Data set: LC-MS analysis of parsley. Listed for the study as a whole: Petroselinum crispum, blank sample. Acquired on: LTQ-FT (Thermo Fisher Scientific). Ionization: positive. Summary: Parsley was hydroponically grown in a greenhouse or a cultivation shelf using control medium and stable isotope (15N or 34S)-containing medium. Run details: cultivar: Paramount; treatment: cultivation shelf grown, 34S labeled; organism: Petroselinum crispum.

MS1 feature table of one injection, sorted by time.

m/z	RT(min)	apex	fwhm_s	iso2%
324.2071	22.51	1.7e4	21	-
719.2356	22.85	1.0e5	107	4
386.2018	22.85	5.7e4	90	1
698.3063	22.90	8.6e4	61	4
703.2625	22.90	2.9e4	82	-
513.0905	22.95	1.9e4	32	-
359.1743	23.00	2.7e4	139	-
390.1396	23.09	2.5e4	25	-
388.1812	23.14	7.8e4	17	-
409.1106	23.14	5.7e4	17	5
728.3179	23.14	2.4e4	17	4
502.2497	23.18	2.1e4	17	-
623.2759	23.18	1.7e4	14	-
270.1548	23.23	2.3e4	11	-
253.1283	23.23	1.7e4	11	-
631.2209	23.28	3.0e4	19	3
385.1706	23.28	2.3e4	17	-
615.2470	23.28	1.7e4	19	-
291.0841	23.32	2.7e4	17	5
384.2224	23.37	1.1e5	17	1
464.1759	23.46	2.5e4	11	-
382.2068	23.51	4.7e4	17	3
623.2752	23.74	5.2e4	11	3
741.3010	23.79	1.3e5	12	5
409.1104	23.79	1.1e5	17	4
758.3281	23.79	6.6e4	12	5
779.2574	23.79	5.5e4	12	4
416.2127	23.79	3.1e4	12	-
763.2837	23.79	1.8e4	12	-
794.2137	23.79	1.7e4	12	-
420.1859	23.98	6.4e4	14	-
522.2173	24.07	5.9e4	17	2
268.1040	24.45	2.8e4	12	-
472.2380	24.50	5.9e4	18	1
438.2093	24.60	1.9e4	12	-
309.1669	24.65	2.5e4	11	-
649.2180	24.75	8.7e4	14	-
666.2446	24.75	2.8e4	11	-
388.1823	24.84	3.1e4	11	-
485.0981	24.84	2.4e4	36	-
